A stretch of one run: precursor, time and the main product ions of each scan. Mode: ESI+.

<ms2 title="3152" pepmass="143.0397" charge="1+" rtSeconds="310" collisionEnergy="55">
<mass_to_charge>56.9657 60.9873 78.9976 84.9604 97.0082 102.0135 120.0240 138.0343</mass_to_charge>
<rel_int>0.077 0.183 0.355 0.120 1.000 0.092 0.954 0.675</rel_int>
</ms2>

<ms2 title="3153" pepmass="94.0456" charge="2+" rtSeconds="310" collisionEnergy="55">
<mass_to_charge>67.0551 80.9323 81.9966 90.5315 91.0018 91.0549 91.4820 92.0003 98.9425 100.4872 121.9582 123.9550 130.9585 132.9554 148.9690 150.9658 166.9801 171.9850</mass_to_charge>
<rel_int>0.201 0.089 0.114 0.143 0.583 0.159 0.091 0.135 0.068 0.071 0.548 0.159 0.627 0.185 1.000 0.319 0.081 0.163</rel_int>
</ms2>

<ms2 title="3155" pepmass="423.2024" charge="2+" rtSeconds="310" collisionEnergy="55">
<mass_to_charge>70.0659 71.0692 72.0815 80.7955 84.0451 84.0815 86.0970 91.0550 96.6991 120.0815 145.0498 179.0856 202.1072 206.3885 211.0918 227.0609 304.8719 334.8863</mass_to_charge>
<rel_int>1.000 0.084 0.165 0.084 0.156 0.161 0.096 0.113 0.081 0.088 0.096 0.114 0.124 0.211 0.092 0.093 0.146 0.078</rel_int>
</ms2>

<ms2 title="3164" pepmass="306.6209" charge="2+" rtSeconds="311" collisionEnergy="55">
<mass_to_charge>55.0551 70.0658 72.0815 91.0548 120.0811 130.0654 146.1177 183.0720 184.0752 185.0237 200.2009 203.9369 230.0964 235.0339 244.1124 244.2269 279.0240 304.8723</mass_to_charge>
<rel_int>0.216 0.306 1.000 0.220 0.266 0.227 0.114 0.357 0.110 0.127 0.150 0.282 0.138 0.241 0.317 0.311 0.161 0.189</rel_int>
</ms2>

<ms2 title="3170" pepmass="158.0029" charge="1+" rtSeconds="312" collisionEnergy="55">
<mass_to_charge>60.9873 78.9977 97.0081 106.9924 120.0239 125.0028 130.0082 148.0184</mass_to_charge>
<rel_int>0.033 0.366 1.000 0.401 0.074 0.550 0.038 0.037</rel_int>
</ms2>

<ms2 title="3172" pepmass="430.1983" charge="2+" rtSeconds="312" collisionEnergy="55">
<mass_to_charge>70.0659 72.0815 81.0705 84.0450 84.0815 86.0972 99.0446 102.0921 115.0394 130.0652 159.0654 167.0556 179.0857 202.1076 202.7212 216.1233 270.1128 304.8717</mass_to_charge>
<rel_int>0.695 1.000 0.221 0.215 0.326 0.286 0.367 0.268 0.383 0.198 0.432 0.165 0.441 0.196 0.827 0.391 0.178 0.655</rel_int>
</ms2>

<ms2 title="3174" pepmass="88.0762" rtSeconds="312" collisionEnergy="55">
<mass_to_charge>60.9855 61.0004 67.9525 70.0659 72.0452 88.0763</mass_to_charge>
<rel_int>0.005 0.006 0.007 0.008 0.005 1.000</rel_int>
</ms2>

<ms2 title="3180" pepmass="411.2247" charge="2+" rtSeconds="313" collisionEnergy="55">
<mass_to_charge>70.0659 72.0814 84.0450 84.0814 86.0970 92.3095 100.0762 102.0555 120.0812 127.0871 130.0654 169.1337 178.0780 179.0857 180.0891 180.1033 488.4305 588.8855</mass_to_charge>
<rel_int>1.000 0.129 0.337 0.110 0.128 0.067 0.149 0.078 0.073 0.094 0.119 0.265 0.188 0.713 0.108 0.067 0.068 0.071</rel_int>
</ms2>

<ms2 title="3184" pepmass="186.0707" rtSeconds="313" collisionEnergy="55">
<mass_to_charge>55.0551 57.0707 67.0550 78.9977 85.0654 97.0081 120.0240 121.0079 135.0235 137.0390 137.0753 139.0184 140.1435 161.0390 163.0547 181.0652 182.0688 186.0706</mass_to_charge>
<rel_int>0.157 0.062 0.049 0.120 0.099 0.581 0.080 0.049 0.038 0.059 0.047 0.052 0.038 0.041 0.391 1.000 0.048 0.093</rel_int>
</ms2>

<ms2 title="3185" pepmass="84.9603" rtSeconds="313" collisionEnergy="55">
<mass_to_charge>56.0503 56.9656 67.0550 71.9526 84.9603</mass_to_charge>
<rel_int>0.062 0.941 0.023 0.209 1.000</rel_int>
</ms2>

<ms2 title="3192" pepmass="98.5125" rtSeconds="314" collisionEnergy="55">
<mass_to_charge>56.9656 68.9528 70.0659 71.0499 72.9380 79.0551 81.0705 87.0047 90.9485</mass_to_charge>
<rel_int>1.000 0.361 0.050 0.024 0.030 0.030 0.056 0.025 0.021</rel_int>
</ms2>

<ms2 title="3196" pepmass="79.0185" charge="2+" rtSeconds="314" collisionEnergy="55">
<mass_to_charge>56.9656 60.0453 60.9873 67.5105 72.9379 73.9722 76.5159 79.0219 85.5211 95.0496 97.0082 113.9643 120.0239</mass_to_charge>
<rel_int>0.531 0.038 0.058 0.090 0.020 0.022 0.105 0.032 0.079 0.094 1.000 0.022 0.137</rel_int>
</ms2>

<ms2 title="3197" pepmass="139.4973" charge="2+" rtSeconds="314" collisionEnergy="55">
<mass_to_charge>56.9657 65.5772 68.9980 69.0344 74.0362 77.2527 77.3161 83.0499 88.4271 93.0704 98.8980 116.9666 116.9723 143.0366 174.9856 202.5515 202.5635 208.6147</mass_to_charge>
<rel_int>0.475 0.210 0.247 0.688 0.223 0.199 0.204 0.301 0.203 0.200 0.325 0.732 0.420 0.202 1.000 0.563 0.897 0.198</rel_int>
</ms2>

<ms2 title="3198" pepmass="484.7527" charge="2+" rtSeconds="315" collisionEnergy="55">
<mass_to_charge>70.0659 72.0816 84.0814 91.0549 112.0872 116.0713 120.0811 130.0654 132.0811 178.0775 179.0859 181.0978 185.1037 194.1289 195.1129 213.1235 217.1340 254.1620</mass_to_charge>
<rel_int>1.000 0.054 0.080 0.065 0.053 0.065 0.319 0.115 0.131 0.071 0.126 0.053 0.123 0.067 0.114 0.134 0.082 0.064</rel_int>
</ms2>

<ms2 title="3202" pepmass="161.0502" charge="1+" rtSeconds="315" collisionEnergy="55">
<mass_to_charge>78.9977 84.9603 91.0548 97.0081 105.0704 118.0655 120.0239 132.0810 133.0649 136.0550 138.0343 161.0503</mass_to_charge>
<rel_int>0.033 0.028 0.044 0.129 0.023 0.079 0.097 0.021 0.022 0.038 1.000 0.139</rel_int>
</ms2>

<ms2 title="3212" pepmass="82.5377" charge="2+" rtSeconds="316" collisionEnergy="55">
<mass_to_charge>55.0551 56.9656 58.5054 59.5219 62.0246 67.5107 71.0298 71.5301 72.0286 76.5159 80.0350 80.9320 82.5377 100.0248 118.0351 121.9582 130.9585 148.9689</mass_to_charge>
<rel_int>0.102 0.673 0.049 0.054 0.050 0.128 1.000 0.094 0.095 0.068 0.293 0.053 0.245 0.237 0.055 0.075 0.052 0.093</rel_int>
</ms2>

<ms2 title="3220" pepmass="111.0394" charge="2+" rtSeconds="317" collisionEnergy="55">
<mass_to_charge>68.3931 68.9529 68.9979 69.0707 70.9425 71.2130 83.0499 84.0815 86.9933 88.9529 96.5314 100.0249 105.0039 105.5366 106.0045 108.0393 128.0196 203.7143</mass_to_charge>
<rel_int>0.138 1.000 0.161 0.203 0.143 0.143 0.153 0.207 0.220 0.140 0.461 0.273 0.563 0.286 0.279 0.158 0.142 0.562</rel_int>
</ms2>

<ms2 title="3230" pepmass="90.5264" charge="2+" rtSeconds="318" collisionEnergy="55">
<mass_to_charge>56.9656 65.0394 65.9069 65.9341 65.9697 67.5105 68.9528 71.4305 71.4538 74.4687 76.5157 77.6387 87.0047 97.1181 113.9638 115.9648 116.1027 149.4166</mass_to_charge>
<rel_int>0.129 0.595 0.067 0.074 0.070 0.103 1.000 0.065 0.089 0.087 0.073 0.069 0.074 0.072 0.285 0.126 0.067 0.067</rel_int>
</ms2>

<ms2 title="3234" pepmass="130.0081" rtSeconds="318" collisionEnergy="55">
<mass_to_charge>60.9873 78.9977 88.1126 97.0081 102.0136 103.0547 120.0239</mass_to_charge>
<rel_int>0.068 0.259 0.028 1.000 0.025 0.030 0.235</rel_int>
</ms2>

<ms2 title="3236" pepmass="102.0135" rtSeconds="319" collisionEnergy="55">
<mass_to_charge>60.9873 78.9977 97.0081 102.0135</mass_to_charge>
<rel_int>0.108 0.301 1.000 0.022</rel_int>
</ms2>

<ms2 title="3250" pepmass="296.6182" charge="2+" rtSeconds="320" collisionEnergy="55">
<mass_to_charge>69.0706 70.0659 84.9602 86.0972 91.0548 97.0080 119.0495 123.0442 136.0759 165.0550 180.1016 197.0385 204.9322 215.0499 284.0909 304.8690 310.1072 328.1177</mass_to_charge>
<rel_int>0.119 0.546 0.168 0.322 1.000 0.206 0.129 0.179 0.684 0.094 0.127 0.154 0.210 0.486 0.183 0.118 0.146 0.149</rel_int>
</ms2>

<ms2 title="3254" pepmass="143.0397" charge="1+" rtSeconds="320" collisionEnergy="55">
<mass_to_charge>51.9805 60.9873 78.9977 84.9603 89.0397 97.0081 102.0134 120.0239 138.0343</mass_to_charge>
<rel_int>0.073 0.142 0.430 0.279 0.087 1.000 0.079 0.990 0.688</rel_int>
</ms2>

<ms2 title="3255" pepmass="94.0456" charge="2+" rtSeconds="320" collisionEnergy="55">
<mass_to_charge>67.0551 80.9320 90.5315 91.0018 91.0549 91.4819 92.0003 100.0070 102.5097 104.9085 121.9582 123.9551 130.9584 132.9555 139.9685 148.9689 150.9660 171.9850</mass_to_charge>
<rel_int>0.136 0.083 0.163 0.518 0.136 0.136 0.175 0.081 0.115 0.102 0.526 0.184 0.587 0.179 0.094 1.000 0.390 0.222</rel_int>
</ms2>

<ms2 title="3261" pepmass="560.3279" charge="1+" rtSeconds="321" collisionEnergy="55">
<mass_to_charge>65.0680 70.0659 73.0291 86.0971 91.0548 100.9197 178.0773 192.1278 204.1417 256.1516 304.8721 435.2509 485.5429 497.3018</mass_to_charge>
<rel_int>0.270 0.946 0.887 0.350 0.732 0.326 0.355 0.317 0.306 0.340 1.000 0.352 0.307 0.315</rel_int>
</ms2>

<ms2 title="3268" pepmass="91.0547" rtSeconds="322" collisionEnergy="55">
<mass_to_charge>56.9656 58.9899 65.0394 76.9292 91.0548</mass_to_charge>
<rel_int>0.044 0.007 0.190 0.008 1.000</rel_int>
</ms2>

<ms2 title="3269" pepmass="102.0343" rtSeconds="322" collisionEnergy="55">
<mass_to_charge>60.9873 78.9977 97.0081</mass_to_charge>
<rel_int>0.096 0.293 1.000</rel_int>
</ms2>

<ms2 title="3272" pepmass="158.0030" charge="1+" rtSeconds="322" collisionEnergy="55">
<mass_to_charge>60.9873 78.9977 97.0081 106.9924 120.0239 125.0028 130.0082 148.0186</mass_to_charge>
<rel_int>0.025 0.336 1.000 0.345 0.080 0.544 0.044 0.040</rel_int>
</ms2>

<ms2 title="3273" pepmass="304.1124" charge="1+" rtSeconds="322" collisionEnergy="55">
<mass_to_charge>85.0655 86.0969 91.0548 92.0581 97.0082 163.0547 181.0652 182.0688 186.0706 197.0390 204.0813 214.0498 215.0492 230.0273 258.0222 281.0964 299.1071 304.1122</mass_to_charge>
<rel_int>0.025 0.024 0.535 0.027 0.091 0.338 1.000 0.045 0.078 0.027 0.087 0.042 0.050 0.027 0.163 0.168 0.230 0.039</rel_int>
</ms2>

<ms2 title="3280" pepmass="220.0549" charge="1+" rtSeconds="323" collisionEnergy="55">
<mass_to_charge>56.9656 78.9977 91.0548 92.0581 93.0704 97.0081 120.0239 151.0335 169.0441 171.0597 173.0391 197.0390 215.0495 220.0552</mass_to_charge>
<rel_int>0.039 0.052 1.000 0.046 0.039 0.238 0.029 0.052 0.173 0.026 0.025 0.106 0.172 0.020</rel_int>
</ms2>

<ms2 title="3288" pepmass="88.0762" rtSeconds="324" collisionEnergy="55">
<mass_to_charge>70.0658 88.0763</mass_to_charge>
<rel_int>0.010 1.000</rel_int>
</ms2>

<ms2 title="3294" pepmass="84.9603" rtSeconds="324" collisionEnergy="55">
<mass_to_charge>56.0503 56.9656 71.9526 84.9603</mass_to_charge>
<rel_int>0.046 1.000 0.216 0.910</rel_int>
</ms2>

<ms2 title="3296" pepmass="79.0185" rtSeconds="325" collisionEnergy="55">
<mass_to_charge>50.0527 53.0030 53.0395 56.3035 56.9656 60.0452 60.7238 60.9872 65.5700 67.5107 68.3119 72.9378 76.5158 79.0185</mass_to_charge>
<rel_int>0.033 0.048 0.060 0.034 1.000 0.046 0.035 0.044 0.044 0.238 0.044 0.066 0.284 0.052</rel_int>
</ms2>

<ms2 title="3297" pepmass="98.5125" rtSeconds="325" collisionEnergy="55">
<mass_to_charge>56.9656 68.9528 70.0659 71.0498 72.9378 81.0705 87.0047 90.9483</mass_to_charge>
<rel_int>1.000 0.266 0.043 0.030 0.036 0.035 0.041 0.021</rel_int>
</ms2>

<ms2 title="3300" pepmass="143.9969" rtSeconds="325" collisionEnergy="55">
<mass_to_charge>60.9873 62.9298 72.0819 78.0467 78.9977 84.9603 97.0081 102.9710 103.8549 117.0701 120.0238 121.9665 138.0342</mass_to_charge>
<rel_int>0.112 0.648 0.094 0.083 0.164 1.000 0.477 0.149 0.094 0.221 0.343 0.943 0.310</rel_int>
</ms2>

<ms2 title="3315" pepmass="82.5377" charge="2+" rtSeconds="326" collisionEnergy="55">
<mass_to_charge>55.0551 56.9656 58.5054 59.5219 62.0247 67.5106 71.0298 71.5302 72.0286 76.5158 79.0184 80.0350 82.5377 91.5429 100.0249 118.0353 130.9582 148.9689</mass_to_charge>
<rel_int>0.087 0.683 0.055 0.035 0.055 0.158 1.000 0.106 0.079 0.055 0.058 0.251 0.200 0.037 0.205 0.063 0.048 0.069</rel_int>
</ms2>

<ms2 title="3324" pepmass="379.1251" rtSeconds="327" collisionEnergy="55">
<mass_to_charge>83.0610 93.0453 110.0716 111.0750 156.0770 178.0778 179.0859 180.0890</mass_to_charge>
<rel_int>0.031 0.031 0.484 0.037 0.050 0.517 1.000 0.281</rel_int>
</ms2>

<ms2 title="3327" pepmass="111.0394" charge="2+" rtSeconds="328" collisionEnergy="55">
<mass_to_charge>68.4371 68.5234 68.9528 69.0707 70.9426 83.0611 84.0814 86.9933 88.9528 93.0451 95.0609 96.5313 100.0249 105.0037 105.5366 106.0046 107.0016 203.3673</mass_to_charge>
<rel_int>0.160 0.169 0.628 0.157 0.169 1.000 0.238 0.261 0.197 0.592 0.352 0.389 0.300 0.684 0.431 0.275 0.184 0.555</rel_int>
</ms2>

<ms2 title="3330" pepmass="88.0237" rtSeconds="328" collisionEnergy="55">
<mass_to_charge>70.0658 88.0222</mass_to_charge>
<rel_int>0.909 1.000</rel_int>
</ms2>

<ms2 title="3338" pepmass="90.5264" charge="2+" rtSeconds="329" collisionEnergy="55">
<mass_to_charge>51.9543 56.9656 65.0394 65.7739 65.9214 68.3409 68.5428 68.9529 70.3973 71.3326 103.5140 107.1178 113.9641 115.9647 128.1670 131.9746 139.5101 154.4227</mass_to_charge>
<rel_int>0.063 0.213 1.000 0.064 0.061 0.062 0.056 0.497 0.058 0.055 0.058 0.055 0.278 0.071 0.058 0.075 0.067 0.056</rel_int>
</ms2>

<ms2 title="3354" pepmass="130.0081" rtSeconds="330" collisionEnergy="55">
<mass_to_charge>60.9872 78.9977 88.1127 97.0081 102.0135 103.0546 120.0239</mass_to_charge>
<rel_int>0.054 0.212 0.041 1.000 0.026 0.027 0.236</rel_int>
</ms2>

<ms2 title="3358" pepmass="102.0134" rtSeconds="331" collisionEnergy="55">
<mass_to_charge>60.9873 78.9977 97.0081</mass_to_charge>
<rel_int>0.089 0.276 1.000</rel_int>
</ms2>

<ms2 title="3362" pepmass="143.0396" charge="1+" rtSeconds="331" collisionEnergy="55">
<mass_to_charge>54.0603 56.9656 60.9874 65.9976 66.0036 66.0542 76.9541 78.9978 84.9604 97.0082 102.0135 120.0240 138.0345 139.9807</mass_to_charge>
<rel_int>0.098 0.091 0.122 0.105 0.097 0.097 0.096 0.398 0.562 1.000 0.169 0.872 0.516 0.101</rel_int>
</ms2>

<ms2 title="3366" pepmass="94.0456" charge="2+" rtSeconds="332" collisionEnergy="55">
<mass_to_charge>67.0550 68.0502 71.0298 80.9320 82.4767 90.5312 91.0017 91.0548 91.4820 102.5096 104.9083 121.9582 123.9550 130.9585 132.9552 148.9690 150.9661 171.9849</mass_to_charge>
<rel_int>0.183 0.395 0.088 0.161 0.095 0.087 0.550 0.157 0.194 0.141 0.107 0.401 0.167 0.437 0.161 1.000 0.252 0.192</rel_int>
</ms2>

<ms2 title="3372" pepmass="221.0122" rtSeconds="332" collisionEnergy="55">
<mass_to_charge>56.9656 78.9978 84.9604 91.0548 92.0582 93.0705 97.0082 120.0240 120.0813 151.0337 169.0174 169.0442 170.0476 171.0596 187.0281 197.0391 215.0496 216.0532</mass_to_charge>
<rel_int>0.119 0.045 0.050 1.000 0.139 0.033 0.251 0.026 0.026 0.048 0.041 0.184 0.026 0.023 0.033 0.091 0.151 0.025</rel_int>
</ms2>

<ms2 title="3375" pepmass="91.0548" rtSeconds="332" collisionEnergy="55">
<mass_to_charge>56.9657 63.0238 65.0394 91.0548</mass_to_charge>
<rel_int>0.016 0.005 0.170 1.000</rel_int>
</ms2>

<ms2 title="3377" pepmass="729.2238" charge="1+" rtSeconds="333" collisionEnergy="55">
<mass_to_charge>70.0659 95.0610 162.9930 171.9932 174.0089 174.9930 178.0779 179.0858 187.9882 190.0038 192.0194 199.9882 213.0197 215.0353 217.9988 236.0092 241.0147 304.8771</mass_to_charge>
<rel_int>0.028 0.063 0.072 1.000 0.255 0.314 0.047 0.143 0.074 0.056 0.086 0.329 0.108 0.054 0.565 0.057 0.065 0.031</rel_int>
</ms2>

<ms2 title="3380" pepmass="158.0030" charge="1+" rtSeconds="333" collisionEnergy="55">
<mass_to_charge>60.9873 78.9977 97.0081 106.9924 120.0239 125.0028 130.0082 148.0185</mass_to_charge>
<rel_int>0.028 0.412 1.000 0.380 0.076 0.551 0.040 0.036</rel_int>
</ms2>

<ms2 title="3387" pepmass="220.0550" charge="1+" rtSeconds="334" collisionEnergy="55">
<mass_to_charge>56.9656 78.9977 84.9603 91.0548 92.0582 93.0704 97.0081 107.0496 120.0239 151.0335 169.0441 171.0598 173.0391 197.0390 215.0495</mass_to_charge>
<rel_int>0.052 0.046 0.022 1.000 0.043 0.037 0.245 0.021 0.025 0.055 0.164 0.023 0.027 0.117 0.166</rel_int>
</ms2>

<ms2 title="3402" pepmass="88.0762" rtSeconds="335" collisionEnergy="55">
<mass_to_charge>70.0658 88.0763</mass_to_charge>
<rel_int>0.014 1.000</rel_int>
</ms2>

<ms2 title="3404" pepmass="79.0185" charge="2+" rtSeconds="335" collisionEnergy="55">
<mass_to_charge>56.9656 63.7444 63.9986 65.8871 67.5108 71.3468 71.3703 71.4609 72.9380 76.5159 77.0395 79.0220 81.0909 85.5212 88.0236 95.0497 97.0082 120.0240</mass_to_charge>
<rel_int>1.000 0.039 0.048 0.041 0.116 0.042 0.049 0.046 0.042 0.251 0.044 0.069 0.046 0.063 0.047 0.114 0.947 0.137</rel_int>
</ms2>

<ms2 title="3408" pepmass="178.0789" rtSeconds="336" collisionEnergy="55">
<mass_to_charge>91.0548 152.0621 176.0621 178.0778</mass_to_charge>
<rel_int>0.006 0.013 0.009 1.000</rel_int>
</ms2>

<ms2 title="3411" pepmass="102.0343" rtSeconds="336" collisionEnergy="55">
<mass_to_charge>60.9873 78.9977 97.0081</mass_to_charge>
<rel_int>0.071 0.267 1.000</rel_int>
</ms2>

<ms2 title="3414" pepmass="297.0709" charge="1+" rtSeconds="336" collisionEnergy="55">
<mass_to_charge>78.9977 91.0548 92.0581 93.0705 97.0081 120.0238 144.0810 167.0857 169.0443 171.0596 174.9852 179.0859 197.0391 215.0496 238.0658 271.0915</mass_to_charge>
<rel_int>0.032 1.000 0.031 0.034 0.147 0.024 0.035 0.024 0.057 0.036 0.080 0.028 0.086 0.238 0.030 0.023</rel_int>
</ms2>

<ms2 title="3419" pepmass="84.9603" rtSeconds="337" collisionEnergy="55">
<mass_to_charge>56.0502 56.9656 67.0551 71.9526 84.9603</mass_to_charge>
<rel_int>0.084 0.940 0.036 0.230 1.000</rel_int>
</ms2>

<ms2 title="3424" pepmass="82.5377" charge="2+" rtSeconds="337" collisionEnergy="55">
<mass_to_charge>55.0551 56.0503 56.9656 59.5220 62.0248 67.5107 71.0298 71.5304 72.0287 76.5158 79.0187 80.0351 82.5378 100.0249 118.0353 121.9583 130.9585 148.9691</mass_to_charge>
<rel_int>0.117 0.049 0.853 0.042 0.050 0.149 1.000 0.073 0.101 0.098 0.065 0.309 0.292 0.220 0.068 0.057 0.054 0.050</rel_int>
</ms2>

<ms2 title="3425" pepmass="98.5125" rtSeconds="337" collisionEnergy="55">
<mass_to_charge>56.9656 68.9529 70.0659 72.9379 81.0706 87.0047</mass_to_charge>
<rel_int>1.000 0.221 0.046 0.032 0.034 0.021</rel_int>
</ms2>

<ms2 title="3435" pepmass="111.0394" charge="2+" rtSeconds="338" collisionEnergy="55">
<mass_to_charge>56.0504 68.9528 68.9829 68.9979 69.0707 71.2396 83.0611 86.9932 93.0452 95.0609 96.5313 100.0249 101.0256 105.0038 105.5366 106.0046 107.0013 208.5169</mass_to_charge>
<rel_int>0.068 0.328 0.065 0.091 0.096 0.071 0.094 0.100 0.078 1.000 0.165 0.185 0.067 0.260 0.159 0.133 0.077 0.095</rel_int>
</ms2>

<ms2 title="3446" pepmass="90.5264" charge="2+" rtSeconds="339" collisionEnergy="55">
<mass_to_charge>56.9656 65.0394 68.9529 113.9641</mass_to_charge>
<rel_int>0.119 1.000 0.198 0.095</rel_int>
</ms2>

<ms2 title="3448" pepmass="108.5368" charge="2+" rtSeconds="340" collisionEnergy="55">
<mass_to_charge>60.8828 65.7365 67.0550 67.4532 67.9252 67.9526 68.4532 74.0951 74.1507 80.6197 81.0707 93.0577 97.0085 112.5755 133.1648 140.1776 144.4840 203.3509</mass_to_charge>
<rel_int>0.226 0.248 1.000 0.723 0.251 0.731 0.795 0.209 0.222 0.206 0.263 0.290 0.227 0.224 0.204 0.207 0.218 0.919</rel_int>
</ms2>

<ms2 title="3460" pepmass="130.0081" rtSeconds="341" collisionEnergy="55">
<mass_to_charge>60.9873 78.9978 88.1126 97.0082 102.0137 103.0548 120.0240</mass_to_charge>
<rel_int>0.054 0.239 0.043 1.000 0.037 0.048 0.260</rel_int>
</ms2>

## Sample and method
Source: Bacteroides thetaiotaomicron
Instrument: Thermo Q-Exactive HF
Study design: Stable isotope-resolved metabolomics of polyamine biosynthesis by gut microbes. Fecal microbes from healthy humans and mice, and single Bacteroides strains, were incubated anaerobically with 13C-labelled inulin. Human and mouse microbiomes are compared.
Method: Fmoc-derivatization-LC-HRMS
Material: microbial cells
Strain: ATCC 29148
Treatment: 13C-labelled inulin tracer
Time: 24 h
Title: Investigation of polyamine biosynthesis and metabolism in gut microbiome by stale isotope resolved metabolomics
